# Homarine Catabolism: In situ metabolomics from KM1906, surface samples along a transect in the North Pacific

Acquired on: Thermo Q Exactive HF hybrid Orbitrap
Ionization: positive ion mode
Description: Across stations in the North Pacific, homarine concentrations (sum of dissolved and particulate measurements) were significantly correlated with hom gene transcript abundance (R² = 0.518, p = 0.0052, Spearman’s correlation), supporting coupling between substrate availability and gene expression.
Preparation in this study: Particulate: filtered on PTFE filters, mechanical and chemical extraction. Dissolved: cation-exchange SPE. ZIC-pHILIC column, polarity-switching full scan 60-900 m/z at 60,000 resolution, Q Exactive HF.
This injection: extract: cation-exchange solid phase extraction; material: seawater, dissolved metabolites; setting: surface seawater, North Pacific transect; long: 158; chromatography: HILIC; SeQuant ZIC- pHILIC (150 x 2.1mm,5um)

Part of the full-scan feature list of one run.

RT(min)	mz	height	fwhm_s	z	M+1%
2.10	306.044	4.6e4	5	-	-
2.10	157.084	4.0e4	6	-	-
2.10	158.071	3.6e4	7	-	-
2.10	242.081	3.3e4	5	-	-
2.10	304.176	2.4e4	32	-	-
2.10	199.049	2.0e4	7	-	-
2.10	358.234	2.0e4	5	-	-
2.12	182.139	8.5e4	6	-	-
2.12	261.091	6.6e4	5	-	-
2.12	183.113	5.7e4	15	-	-
2.12	155.070	4.8e4	8	-	-
2.12	466.982	3.5e4	8	-	-
2.12	218.175	3.4e4	7	-	-
2.12	82.066	2.1e4	6	-	-
2.13	115.089	8.8e4	5	-	-
2.13	235.075	7.7e4	5	-	-
2.13	218.048	6.0e4	5	-	-
2.13	440.045	5.6e4	5	-	-
2.13	173.117	5.4e4	6	-	-
2.13	781.282	5.3e4	5	-	-
2.13	177.112	4.3e4	6	-	-
2.13	312.230	3.9e4	12	-	-
2.13	246.080	3.7e4	9	-	-
2.13	457.071	3.0e4	5	-	-
2.13	113.060	2.9e4	19	-	-
2.13	190.144	2.8e4	5	-	-
2.13	66.035	2.7e4	6	-	-
2.13	274.213	2.3e4	4	-	-
2.13	271.167	2.2e4	7	-	-
2.13	462.027	2.0e4	5	-	-
2.15	134.060	8.2e4	5	-	-
2.15	245.158	4.8e4	5	-	-
2.15	275.233	4.5e4	5	-	-
2.15	278.196	4.0e4	5	-	-
2.15	445.000	2.7e4	5	-	-
2.15	187.127	2.2e4	16	-	-
2.15	131.163	1.9e4	10	-	-
2.15	160.023	1.6e4	6	-	-
2.16	195.065	6.0e4	5	-	-
2.16	266.081	4.8e4	11	-	-
